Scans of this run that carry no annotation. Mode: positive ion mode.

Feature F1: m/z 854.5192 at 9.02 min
#1 [146.983, 31]
#2 [184.068, 20]
#3 [486.260, 10]
#4 [526.261, 10]
#5 [589.363, 9]
#6 [599.511, 8]
#7 [651.554, 22]
#8 [667.488, 8]
#9 [673.517, 57]
#10 [674.514, 15]
#11 [675.508, 8]
#12 [723.452, 9]
#13 [797.403, 16]
#14 [797.531, 35]
#15 [798.534, 18]
#16 [851.658, 9]
#17 [852.518, 13]
#18 [854.508, 100]

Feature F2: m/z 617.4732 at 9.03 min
#1 [209.115, 2]
#2 [264.212, 1]
#3 [319.224, 2]
#4 [321.203, 9]
#5 [323.219, 43]
#6 [324.178, 1]
#7 [324.227, 6]
#8 [325.225, 1]
#9 [347.221, 2]
#10 [349.241, 9]
#11 [350.233, 5]
#12 [351.248, 31]
#13 [352.253, 5]
#14 [540.015, 2]
#15 [614.485, 2]
#16 [615.384, 2]
#17 [615.459, 12]
#18 [617.474, 100]

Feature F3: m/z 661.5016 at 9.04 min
#1 [184.066, 8]
#2 [209.120, 6]
#3 [211.086, 7]
#4 [225.109, 9]
#5 [226.944, 7]
#6 [239.124, 7]
#7 [349.245, 6]
#8 [351.257, 10]
#9 [365.234, 13]
#10 [367.185, 7]
#11 [431.230, 5]
#12 [517.406, 6]
#13 [545.386, 6]
#14 [658.499, 10]
#15 [658.575, 7]
#16 [659.383, 6]
#17 [659.483, 37]
#18 [661.502, 100]

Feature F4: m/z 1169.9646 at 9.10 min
#1 [405.311, 100]
#2 [406.314, 30]
#3 [407.319, 4]
#4 [423.322, 23]
#5 [424.325, 7]
#6 [446.338, 5]
#7 [787.637, 4]
#8 [788.647, 2]

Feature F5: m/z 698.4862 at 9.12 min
#1 [184.076, 11]
#2 [200.951, 4]
#3 [222.968, 3]
#4 [226.946, 6]
#5 [333.237, 3]
#6 [450.387, 3]
#7 [581.371, 2]
#8 [629.429, 3]
#9 [629.478, 3]
#10 [631.493, 6]
#11 [633.512, 19]
#12 [634.512, 4]
#13 [695.394, 3]
#14 [695.457, 9]
#15 [695.510, 3]
#16 [695.559, 3]
#17 [696.487, 5]
#18 [698.490, 100]

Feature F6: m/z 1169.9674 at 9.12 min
#1 [184.074, 3]
#2 [405.311, 100]
#3 [406.316, 33]
#4 [407.308, 3]
#5 [423.244, 2]
#6 [423.322, 25]
#7 [424.329, 6]
#8 [446.338, 6]
#9 [447.338, 2]
#10 [780.547, 2]
#11 [787.644, 3]

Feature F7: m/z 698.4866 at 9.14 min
#1 [184.075, 2]
#2 [214.161, 1]
#3 [226.953, 2]
#4 [629.431, 1]
#5 [629.458, 1]
#6 [631.485, 1]
#7 [632.448, 1]
#8 [632.502, 1]
#9 [633.453, 2]
#10 [633.509, 7]
#11 [634.448, 1]
#12 [634.515, 1]
#13 [695.387, 1]
#14 [695.478, 2]
#15 [695.507, 2]
#16 [696.019, 1]
#17 [696.477, 2]
#18 [698.488, 100]

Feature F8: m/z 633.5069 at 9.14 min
#1 [109.102, 4]
#2 [158.967, 8]
#3 [209.106, 4]
#4 [226.950, 9]
#5 [249.142, 5]
#6 [321.236, 12]
#7 [331.210, 3]
#8 [337.219, 6]
#9 [347.217, 6]
#10 [349.232, 42]
#11 [350.220, 9]
#12 [351.252, 4]
#13 [356.289, 4]
#14 [377.255, 4]
#15 [630.462, 10]
#16 [631.367, 4]
#17 [631.487, 58]
#18 [633.501, 100]

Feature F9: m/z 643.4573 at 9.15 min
#1 [149.092, 3]
#2 [199.111, 3]
#3 [200.957, 5]
#4 [235.127, 4]
#5 [333.229, 6]
#6 [345.206, 4]
#7 [347.218, 8]
#8 [348.191, 4]
#9 [349.237, 7]
#10 [351.209, 9]
#11 [352.264, 5]
#12 [361.202, 4]
#13 [361.239, 4]
#14 [389.230, 3]
#15 [391.208, 3]
#16 [640.469, 4]
#17 [641.446, 17]
#18 [643.458, 100]

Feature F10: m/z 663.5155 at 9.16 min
#1 [200.949, 4]
#2 [226.950, 4]
#3 [252.879, 2]
#4 [281.137, 4]
#5 [301.212, 2]
#6 [305.200, 2]
#7 [315.181, 2]
#8 [343.229, 3]
#9 [351.255, 9]
#10 [352.260, 6]
#11 [367.246, 2]
#12 [407.265, 2]
#13 [462.367, 2]
#14 [631.489, 3]
#15 [660.496, 3]
#16 [660.533, 4]
#17 [661.500, 21]
#18 [663.515, 100]

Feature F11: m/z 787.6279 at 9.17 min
#1 [184.074, 100]
#2 [185.077, 6]
#3 [405.310, 35]
#4 [406.313, 12]
#5 [423.318, 8]
#6 [424.325, 2]

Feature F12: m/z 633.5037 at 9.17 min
#1 [158.967, 4]
#2 [209.112, 3]
#3 [226.947, 13]
#4 [249.136, 3]
#5 [321.239, 7]
#6 [323.165, 3]
#7 [331.217, 3]
#8 [335.224, 3]
#9 [337.231, 12]
#10 [347.213, 5]
#11 [348.207, 3]
#12 [349.233, 23]
#13 [350.240, 6]
#14 [351.250, 10]
#15 [377.266, 6]
#16 [630.475, 6]
#17 [631.484, 51]
#18 [633.503, 100]

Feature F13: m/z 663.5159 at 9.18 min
#1 [158.967, 2]
#2 [225.117, 2]
#3 [226.949, 5]
#4 [313.269, 2]
#5 [351.181, 2]
#6 [351.248, 18]
#7 [352.250, 5]
#8 [379.212, 2]
#9 [407.280, 7]
#10 [408.275, 2]
#11 [595.422, 2]
#12 [631.487, 3]
#13 [660.452, 4]
#14 [660.518, 7]
#15 [661.313, 2]
#16 [661.416, 3]
#17 [661.514, 7]
#18 [663.511, 100]

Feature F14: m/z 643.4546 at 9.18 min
#1 [184.083, 3]
#2 [200.949, 6]
#3 [277.188, 3]
#4 [333.194, 4]
#5 [333.221, 4]
#6 [345.207, 3]
#7 [346.199, 3]
#8 [347.214, 5]
#9 [349.230, 4]
#10 [351.210, 2]
#11 [351.252, 4]
#12 [361.183, 5]
#13 [361.240, 4]
#14 [381.190, 2]
#15 [387.243, 3]
#16 [641.450, 14]
#17 [641.478, 20]
#18 [643.449, 100]

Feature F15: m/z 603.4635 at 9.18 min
#1 [135.011, 6]
#2 [209.126, 10]
#3 [249.134, 6]
#4 [307.196, 18]
#5 [317.208, 9]
#6 [319.219, 56]
#7 [320.231, 10]
#8 [321.225, 11]
#9 [322.238, 6]
#10 [333.201, 7]
#11 [344.223, 7]
#12 [347.219, 26]
#13 [348.229, 8]
#14 [349.231, 48]
#15 [350.242, 6]
#16 [600.407, 10]
#17 [600.474, 17]
#18 [601.483, 100]

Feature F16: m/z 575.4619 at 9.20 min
#1 [121.100, 6]
#2 [135.124, 5]
#3 [211.100, 7]
#4 [279.192, 6]
#5 [281.221, 9]
#6 [291.202, 8]
#7 [305.207, 9]
#8 [310.207, 6]
#9 [317.190, 5]
#10 [319.158, 10]
#11 [319.225, 70]
#12 [320.226, 12]
#13 [321.240, 17]
#14 [323.193, 6]
#15 [333.249, 7]
#16 [460.322, 5]
#17 [573.444, 39]
#18 [575.464, 100]

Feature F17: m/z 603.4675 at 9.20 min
#1 [209.110, 5]
#2 [306.210, 4]
#3 [307.224, 8]
#4 [308.221, 3]
#5 [317.239, 4]
#6 [319.223, 39]
#7 [320.227, 9]
#8 [321.231, 11]
#9 [322.227, 4]
#10 [343.165, 4]
#11 [344.181, 4]
#12 [347.220, 12]
#13 [349.234, 13]
#14 [350.234, 4]
#15 [600.457, 6]
#16 [601.361, 4]
#17 [601.474, 55]
#18 [603.461, 100]

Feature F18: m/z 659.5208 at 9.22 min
#1 [218.919, 3]
#2 [251.116, 3]
#3 [281.136, 3]
#4 [319.221, 4]
#5 [321.247, 11]
#6 [339.260, 3]
#7 [351.249, 22]
#8 [363.218, 3]
#9 [365.224, 4]
#10 [377.264, 6]
#11 [403.255, 3]
#12 [407.285, 7]
#13 [629.420, 4]
#14 [656.475, 3]
#15 [656.519, 6]
#16 [657.381, 5]
#17 [657.482, 17]
#18 [659.517, 100]

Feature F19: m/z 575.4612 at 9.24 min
#1 [175.061, 6]
#2 [190.905, 7]
#3 [279.193, 23]
#4 [290.199, 7]
#5 [291.202, 6]
#6 [293.204, 6]
#7 [305.214, 14]
#8 [306.187, 6]
#9 [309.219, 7]
#10 [317.199, 7]
#11 [319.219, 36]
#12 [320.227, 16]
#13 [321.233, 8]
#14 [324.226, 6]
#15 [333.238, 14]
#16 [573.387, 10]
#17 [573.451, 46]
#18 [575.458, 100]

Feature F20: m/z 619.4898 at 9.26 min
#1 [109.105, 6]
#2 [247.939, 6]
#3 [323.213, 12]
#4 [331.949, 8]
#5 [335.208, 8]
#6 [337.227, 11]
#7 [349.240, 6]
#8 [351.246, 27]
#9 [361.234, 7]
#10 [362.235, 7]
#11 [455.985, 15]
#12 [476.000, 9]
#13 [477.985, 19]
#14 [539.944, 8]
#15 [540.006, 35]
#16 [558.020, 14]
#17 [617.469, 52]
#18 [619.493, 100]

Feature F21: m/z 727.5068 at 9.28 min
#1 [184.076, 37]
#2 [226.953, 11]
#3 [331.236, 11]
#4 [542.495, 16]
#5 [589.491, 9]
#6 [659.494, 11]
#7 [659.522, 17]
#8 [666.480, 35]
#9 [667.482, 11]
#10 [668.431, 9]
#11 [685.419, 14]
#12 [686.422, 14]
#13 [686.449, 14]
#14 [724.510, 12]
#15 [724.560, 16]
#16 [725.493, 29]
#17 [725.544, 29]
#18 [727.508, 100]

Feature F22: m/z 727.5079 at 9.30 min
#1 [184.074, 9]
#2 [200.952, 3]
#3 [226.952, 3]
#4 [431.244, 3]
#5 [542.354, 3]
#6 [542.491, 7]
#7 [543.490, 4]
#8 [589.466, 4]
#9 [659.383, 3]
#10 [659.510, 3]
#11 [666.487, 9]
#12 [667.484, 6]
#13 [685.359, 3]
#14 [685.432, 15]
#15 [686.433, 5]
#16 [724.540, 7]
#17 [725.544, 19]
#18 [727.507, 100]

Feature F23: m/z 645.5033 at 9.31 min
#1 [95.088, 2]
#2 [226.944, 2]
#3 [265.135, 2]
#4 [307.224, 2]
#5 [333.194, 2]
#6 [349.158, 2]
#7 [349.229, 14]
#8 [350.226, 2]
#9 [351.247, 24]
#10 [352.207, 3]
#11 [352.258, 4]
#12 [361.239, 2]
#13 [377.263, 2]
#14 [391.260, 2]
#15 [393.180, 1]
#16 [642.470, 4]
#17 [643.469, 17]
#18 [645.506, 100]

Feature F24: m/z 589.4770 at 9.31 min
#1 [291.203, 6]
#2 [293.207, 53]
#3 [294.217, 7]
#4 [295.225, 14]
#5 [305.212, 17]
#6 [307.217, 9]
#7 [308.233, 6]
#8 [319.222, 6]
#9 [321.237, 17]
#10 [331.227, 13]
#11 [333.239, 17]
#12 [334.249, 8]
#13 [335.225, 6]
#14 [335.254, 16]
#15 [336.259, 7]
#16 [587.401, 12]
#17 [587.465, 63]
#18 [589.482, 100]

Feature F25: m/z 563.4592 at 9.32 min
#1 [132.967, 6]
#2 [158.962, 15]
#3 [226.945, 19]
#4 [289.894, 6]
#5 [293.212, 9]
#6 [303.178, 7]
#7 [305.209, 77]
#8 [306.212, 14]
#9 [307.137, 6]
#10 [307.180, 14]
#11 [307.225, 30]
#12 [308.228, 9]
#13 [333.236, 22]
#14 [335.240, 7]
#15 [521.369, 7]
#16 [560.447, 12]
#17 [561.447, 72]
#18 [563.458, 100]

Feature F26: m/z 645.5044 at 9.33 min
#1 [209.121, 2]
#2 [216.929, 2]
#3 [333.237, 4]
#4 [334.239, 2]
#5 [347.214, 1]
#6 [349.234, 15]
#7 [350.237, 6]
#8 [351.248, 72]
#9 [352.253, 16]
#10 [469.360, 2]
#11 [642.467, 3]
#12 [643.490, 13]
#13 [645.503, 100]

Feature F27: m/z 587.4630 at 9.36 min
#1 [293.209, 20]
#2 [294.208, 5]
#3 [303.186, 5]
#4 [305.209, 21]
#5 [306.210, 5]
#6 [307.221, 12]
#7 [319.225, 5]
#8 [321.244, 4]
#9 [329.201, 10]
#10 [331.171, 4]
#11 [331.225, 17]
#12 [332.226, 7]
#13 [333.186, 11]
#14 [333.238, 64]
#15 [334.242, 11]
#16 [335.241, 12]
#17 [585.450, 19]
#18 [587.458, 100]

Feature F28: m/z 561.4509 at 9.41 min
#1 [162.057, 4]
#2 [170.055, 4]
#3 [218.926, 5]
#4 [226.951, 6]
#5 [277.184, 7]
#6 [291.203, 4]
#7 [303.192, 10]
#8 [305.207, 100]
#9 [306.209, 14]
#10 [307.205, 13]
#11 [308.226, 5]
#12 [333.241, 5]
#13 [559.132, 5]
#14 [559.431, 20]
#15 [559.517, 10]
#16 [561.444, 96]

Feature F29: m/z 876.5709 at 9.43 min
#1 [146.984, 100]
#2 [200.954, 13]
#3 [216.928, 14]
#4 [226.954, 11]
#5 [603.546, 14]
#6 [623.460, 11]
#7 [623.501, 33]
#8 [625.477, 21]
#9 [625.518, 37]
#10 [626.495, 13]
#11 [626.527, 12]
#12 [747.488, 15]
#13 [749.515, 25]
#14 [806.567, 23]
#15 [808.518, 25]
#16 [808.587, 70]
#17 [809.578, 21]
#18 [810.587, 11]

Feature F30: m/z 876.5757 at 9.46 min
#1 [146.985, 100]
#2 [226.949, 12]
#3 [463.379, 19]
#4 [465.228, 15]
#5 [623.504, 14]
#6 [624.512, 11]
#7 [625.522, 35]
#8 [626.523, 18]
#9 [747.478, 14]
#10 [747.503, 18]
#11 [749.510, 37]
#12 [750.525, 23]
#13 [806.562, 36]
#14 [807.574, 24]
#15 [808.591, 65]
#16 [809.477, 12]
#17 [809.579, 48]
#18 [810.580, 20]

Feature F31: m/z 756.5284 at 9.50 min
#1 [184.074, 100]
#2 [185.076, 3]
#3 [226.953, 2]
#4 [753.536, 2]
#5 [754.565, 3]
#6 [756.534, 15]

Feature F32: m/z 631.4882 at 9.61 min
#1 [158.955, 11]
#2 [209.107, 5]
#3 [226.953, 43]
#4 [227.895, 5]
#5 [249.134, 6]
#6 [264.274, 6]
#7 [277.180, 10]
#8 [343.194, 6]
#9 [344.186, 5]
#10 [345.189, 8]
#11 [347.217, 15]
#12 [349.228, 20]
#13 [377.254, 27]
#14 [378.276, 6]
#15 [628.459, 5]
#16 [629.379, 6]
#17 [629.495, 19]
#18 [631.494, 100]

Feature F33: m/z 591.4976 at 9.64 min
#1 [158.951, 6]
#2 [158.964, 7]
#3 [184.890, 7]
#4 [200.956, 7]
#5 [225.074, 23]
#6 [305.189, 5]
#7 [305.225, 6]
#8 [307.206, 7]
#9 [333.186, 7]
#10 [333.239, 73]
#11 [334.248, 10]
#12 [335.191, 7]
#13 [335.257, 25]
#14 [336.262, 16]
#15 [588.435, 5]
#16 [588.475, 12]
#17 [589.474, 24]
#18 [591.491, 100]

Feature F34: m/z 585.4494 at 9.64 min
#1 [120.995, 3]
#2 [137.103, 3]
#3 [139.107, 3]
#4 [226.956, 4]
#5 [305.202, 8]
#6 [331.222, 12]
#7 [332.209, 4]
#8 [332.233, 5]
#9 [333.172, 4]
#10 [333.242, 18]
#11 [367.309, 3]
#12 [529.387, 10]
#13 [530.372, 5]
#14 [583.361, 3]
#15 [583.422, 4]
#16 [583.578, 3]
#17 [585.447, 100]

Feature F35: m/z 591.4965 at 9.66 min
#1 [172.045, 4]
#2 [190.928, 4]
#3 [200.955, 4]
#4 [225.072, 6]
#5 [226.952, 3]
#6 [295.219, 4]
#7 [305.200, 4]
#8 [307.220, 10]
#9 [313.211, 7]
#10 [325.213, 4]
#11 [333.204, 12]
#12 [333.242, 43]
#13 [334.246, 12]
#14 [335.256, 32]
#15 [336.264, 12]
#16 [588.446, 4]
#17 [589.479, 57]
#18 [591.497, 100]

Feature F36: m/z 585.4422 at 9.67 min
#1 [145.099, 11]
#2 [158.974, 19]
#3 [176.065, 19]
#4 [200.955, 25]
#5 [226.953, 21]
#6 [293.206, 13]
#7 [301.213, 46]
#8 [302.189, 10]
#9 [302.227, 13]
#10 [303.209, 16]
#11 [304.197, 12]
#12 [329.207, 13]
#13 [331.224, 100]
#14 [332.173, 10]
#15 [332.201, 10]
#16 [332.232, 29]
#17 [333.238, 50]
#18 [583.440, 12]

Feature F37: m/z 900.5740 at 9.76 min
#1 [146.984, 66]
#2 [158.971, 14]
#3 [164.988, 9]
#4 [226.950, 24]
#5 [627.525, 16]
#6 [628.510, 8]
#7 [649.441, 12]
#8 [649.521, 78]
#9 [650.518, 39]
#10 [651.497, 9]
#11 [773.507, 38]
#12 [774.528, 21]
#13 [832.440, 8]
#14 [832.584, 100]
#15 [833.465, 11]
#16 [833.588, 41]
#17 [834.527, 10]
#18 [834.599, 18]

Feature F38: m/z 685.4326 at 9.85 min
#1 [683.540, 1]
#2 [685.433, 100]

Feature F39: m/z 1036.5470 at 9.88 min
#1 [226.960, 11]
#2 [597.478, 10]
#3 [649.522, 16]
#4 [773.512, 27]
#5 [774.484, 12]
#6 [774.522, 13]
#7 [780.476, 13]
#8 [781.563, 9]
#9 [832.455, 14]
#10 [832.588, 100]
#11 [833.595, 31]
#12 [834.524, 9]
#13 [834.580, 22]
#14 [834.654, 9]
#15 [900.580, 12]
#16 [1033.737, 10]
#17 [1033.801, 20]
#18 [1034.797, 16]

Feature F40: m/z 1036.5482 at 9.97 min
#1 [146.984, 24]
#2 [226.957, 11]
#3 [362.926, 8]
#4 [430.904, 11]
#5 [649.487, 13]
#6 [649.527, 13]
#7 [650.527, 10]
#8 [773.427, 8]
#9 [773.491, 22]
#10 [774.514, 14]
#11 [774.547, 16]
#12 [775.494, 8]
#13 [807.511, 10]
#14 [832.467, 20]
#15 [832.584, 100]
#16 [833.484, 8]
#17 [833.590, 51]
#18 [834.585, 14]

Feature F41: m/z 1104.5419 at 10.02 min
#1 [226.922, 13]
#2 [226.953, 12]
#3 [294.932, 8]
#4 [305.968, 5]
#5 [649.514, 18]
#6 [773.481, 13]
#7 [773.546, 13]
#8 [774.513, 10]
#9 [794.557, 7]
#10 [806.556, 10]
#11 [808.586, 11]
#12 [809.576, 7]
#13 [832.472, 14]
#14 [832.579, 100]
#15 [833.500, 10]
#16 [833.587, 42]
#17 [834.595, 13]
#18 [968.511, 7]

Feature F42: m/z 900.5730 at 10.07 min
#1 [146.984, 63]
#2 [216.923, 8]
#3 [226.953, 28]
#4 [341.292, 7]
#5 [489.245, 8]
#6 [627.510, 8]
#7 [628.519, 10]
#8 [649.514, 83]
#9 [650.454, 13]
#10 [650.524, 49]
#11 [651.536, 13]
#12 [773.517, 56]
#13 [774.428, 9]
#14 [774.506, 43]
#15 [775.510, 9]
#16 [832.578, 100]
#17 [833.590, 51]
#18 [834.596, 28]

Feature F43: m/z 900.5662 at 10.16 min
#1 [146.982, 44]
#2 [226.951, 21]
#3 [341.310, 9]
#4 [489.235, 9]
#5 [627.524, 9]
#6 [649.506, 81]
#7 [650.518, 39]
#8 [773.510, 75]
#9 [774.503, 20]
#10 [775.518, 11]
#11 [832.413, 10]
#12 [832.580, 100]
#13 [833.478, 10]
#14 [833.512, 13]
#15 [833.580, 38]
#16 [834.553, 10]
#17 [834.606, 10]
#18 [835.600, 9]

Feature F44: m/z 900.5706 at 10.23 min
#1 [146.958, 11]
#2 [146.983, 61]
#3 [158.969, 8]
#4 [226.951, 25]
#5 [341.297, 12]
#6 [627.512, 19]
#7 [628.542, 13]
#8 [649.511, 87]
#9 [650.517, 31]
#10 [651.533, 10]
#11 [773.409, 9]
#12 [773.510, 63]
#13 [774.505, 20]
#14 [775.519, 8]
#15 [832.581, 100]
#16 [833.462, 8]
#17 [833.590, 45]
#18 [834.581, 16]

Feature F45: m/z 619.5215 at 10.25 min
#1 [150.938, 6]
#2 [158.966, 8]
#3 [301.208, 7]
#4 [332.195, 7]
#5 [333.237, 81]
#6 [334.231, 16]
#7 [335.251, 22]
#8 [382.961, 6]
#9 [415.974, 9]
#10 [455.964, 6]
#11 [475.951, 7]
#12 [477.994, 13]
#13 [540.011, 22]
#14 [558.033, 10]
#15 [616.503, 16]
#16 [617.385, 14]
#17 [617.508, 98]
#18 [619.518, 100]

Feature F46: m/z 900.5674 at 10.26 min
#1 [146.983, 78]
#2 [158.962, 12]
#3 [164.993, 12]
#4 [216.926, 11]
#5 [226.953, 33]
#6 [341.300, 15]
#7 [627.501, 12]
#8 [627.538, 15]
#9 [628.532, 15]
#10 [649.514, 100]
#11 [650.516, 72]
#12 [651.523, 10]
#13 [773.507, 74]
#14 [774.512, 41]
#15 [832.579, 93]
#16 [833.580, 62]
#17 [834.560, 11]
#18 [834.600, 17]

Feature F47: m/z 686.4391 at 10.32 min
#1 [164.994, 7]
#2 [216.916, 7]
#3 [226.951, 17]
#4 [325.165, 9]
#5 [349.237, 10]
#6 [359.033, 8]
#7 [361.236, 7]
#8 [617.351, 8]
#9 [617.512, 100]
#10 [618.308, 7]
#11 [618.350, 7]
#12 [618.513, 59]
#13 [619.483, 11]
#14 [619.526, 24]
#15 [620.520, 9]
#16 [683.545, 11]
#17 [684.520, 10]
#18 [686.443, 67]

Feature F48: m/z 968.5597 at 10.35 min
#1 [146.984, 31]
#2 [200.958, 7]
#3 [226.949, 30]
#4 [354.911, 5]
#5 [362.915, 6]
#6 [628.549, 6]
#7 [649.518, 37]
#8 [650.522, 27]
#9 [651.489, 6]
#10 [651.533, 7]
#11 [766.468, 6]
#12 [773.511, 28]
#13 [774.522, 17]
#14 [775.532, 9]
#15 [832.585, 100]
#16 [833.396, 5]
#17 [833.587, 47]
#18 [834.586, 26]

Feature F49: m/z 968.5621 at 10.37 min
#1 [146.984, 30]
#2 [158.964, 7]
#3 [165.000, 8]
#4 [226.954, 31]
#5 [341.316, 11]
#6 [420.888, 10]
#7 [430.922, 8]
#8 [627.539, 9]
#9 [649.449, 16]
#10 [649.520, 55]
#11 [650.524, 31]
#12 [773.514, 43]
#13 [774.516, 30]
#14 [775.527, 13]
#15 [832.432, 9]
#16 [832.584, 100]
#17 [833.595, 59]
#18 [834.592, 17]

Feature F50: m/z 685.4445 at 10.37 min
#1 [162.051, 15]
#2 [174.032, 16]
#3 [200.962, 16]
#4 [216.908, 25]
#5 [216.935, 17]
#6 [327.226, 14]
#7 [342.850, 16]
#8 [617.414, 18]
#9 [617.517, 100]
#10 [618.463, 27]
#11 [618.507, 38]
#12 [619.519, 25]
#13 [682.553, 16]
#14 [683.534, 30]

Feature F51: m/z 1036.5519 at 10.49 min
#1 [146.985, 14]
#2 [158.957, 6]
#3 [216.927, 10]
#4 [226.953, 19]
#5 [294.937, 7]
#6 [649.525, 20]
#7 [650.520, 8]
#8 [651.526, 8]
#9 [768.543, 6]
#10 [773.455, 15]
#11 [773.519, 44]
#12 [774.518, 18]
#13 [832.406, 7]
#14 [832.585, 100]
#15 [833.590, 46]
#16 [834.514, 6]
#17 [834.585, 24]
#18 [835.533, 6]

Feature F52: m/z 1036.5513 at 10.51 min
#1 [146.978, 14]
#2 [226.954, 12]
#3 [362.926, 9]
#4 [430.905, 5]
#5 [649.504, 26]
#6 [650.522, 9]
#7 [768.506, 5]
#8 [773.416, 7]
#9 [773.509, 33]
#10 [774.496, 13]
#11 [832.389, 7]
#12 [832.581, 100]
#13 [833.585, 44]
#14 [834.565, 8]
#15 [834.611, 11]
#16 [900.560, 6]
#17 [901.559, 5]
#18 [902.587, 6]

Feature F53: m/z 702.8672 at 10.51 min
#1 [158.966, 27]
#2 [184.075, 30]
#3 [185.079, 7]
#4 [226.954, 100]
#5 [227.957, 3]
#6 [294.938, 9]
#7 [362.934, 5]
#8 [430.914, 7]
#9 [569.476, 3]
#10 [632.563, 3]
#11 [699.556, 3]
#12 [700.561, 5]

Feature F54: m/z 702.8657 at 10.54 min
#1 [158.965, 29]
#2 [184.077, 31]
#3 [226.953, 100]
#4 [227.963, 6]
#5 [294.938, 9]
#6 [344.214, 3]
#7 [362.867, 5]
#8 [362.915, 9]
#9 [405.267, 3]
#10 [631.502, 4]
#11 [634.523, 3]
#12 [699.484, 3]
#13 [699.536, 3]

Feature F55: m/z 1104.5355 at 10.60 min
#1 [146.980, 18]
#2 [158.963, 6]
#3 [226.952, 24]
#4 [362.916, 12]
#5 [430.905, 8]
#6 [649.509, 11]
#7 [650.516, 6]
#8 [760.814, 5]
#9 [773.515, 29]
#10 [774.471, 5]
#11 [774.534, 7]
#12 [808.579, 9]
#13 [832.421, 9]
#14 [832.484, 13]
#15 [832.586, 100]
#16 [833.542, 22]
#17 [833.586, 38]
#18 [834.587, 17]

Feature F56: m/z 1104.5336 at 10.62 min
#1 [146.982, 11]
#2 [158.970, 19]
#3 [226.954, 25]
#4 [362.922, 9]
#5 [420.886, 9]
#6 [488.877, 13]
#7 [634.883, 8]
#8 [649.477, 16]
#9 [735.525, 8]
#10 [773.437, 9]
#11 [773.519, 24]
#12 [774.476, 19]
#13 [780.495, 16]
#14 [832.463, 21]
#15 [832.586, 100]
#16 [833.593, 62]
#17 [834.547, 14]
#18 [834.595, 27]

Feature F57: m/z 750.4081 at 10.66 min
#1 [158.963, 7]
#2 [184.076, 6]
#3 [226.954, 6]
#4 [453.299, 5]
#5 [526.252, 4]
#6 [616.550, 9]
#7 [617.557, 4]
#8 [693.297, 4]
#9 [709.227, 5]
#10 [709.379, 100]
#11 [710.380, 55]
#12 [711.194, 4]
#13 [711.376, 57]
#14 [712.387, 23]
#15 [713.371, 6]
#16 [747.569, 4]
#17 [748.547, 4]
#18 [750.419, 7]

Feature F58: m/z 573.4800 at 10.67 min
#1 [135.000, 4]
#2 [158.960, 5]
#3 [179.144, 4]
#4 [216.928, 5]
#5 [264.241, 4]
#6 [279.224, 5]
#7 [289.185, 6]
#8 [289.214, 7]
#9 [302.042, 5]
#10 [317.240, 100]
#11 [318.244, 31]
#12 [319.244, 7]
#13 [408.938, 4]
#14 [439.200, 5]
#15 [573.482, 22]

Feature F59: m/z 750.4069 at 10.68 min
#1 [148.043, 4]
#2 [158.963, 6]
#3 [184.072, 6]
#4 [226.946, 7]
#5 [270.971, 6]
#6 [333.236, 4]
#7 [449.379, 5]
#8 [526.253, 7]
#9 [616.549, 9]
#10 [617.531, 6]
#11 [707.495, 5]
#12 [709.213, 6]
#13 [709.372, 100]
#14 [710.384, 52]
#15 [711.310, 18]
#16 [711.372, 57]
#17 [712.388, 18]
#18 [748.588, 4]

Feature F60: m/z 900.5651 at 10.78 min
#1 [146.957, 10]
#2 [146.984, 57]
#3 [158.968, 9]
#4 [200.954, 8]
#5 [216.930, 8]
#6 [226.950, 31]
#7 [341.304, 10]
#8 [627.518, 12]
#9 [628.533, 8]
#10 [649.510, 82]
#11 [650.520, 50]
#12 [651.517, 10]
#13 [773.508, 78]
#14 [774.514, 29]
#15 [775.523, 13]
#16 [832.584, 100]
#17 [833.587, 57]
#18 [834.581, 15]

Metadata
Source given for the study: animalia
Instrument: maXis
Preparation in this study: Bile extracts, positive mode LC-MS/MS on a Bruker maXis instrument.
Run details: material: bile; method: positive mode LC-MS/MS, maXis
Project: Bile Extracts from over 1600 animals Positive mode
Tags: Bile Acids, Animals, Bile Salts
Accession: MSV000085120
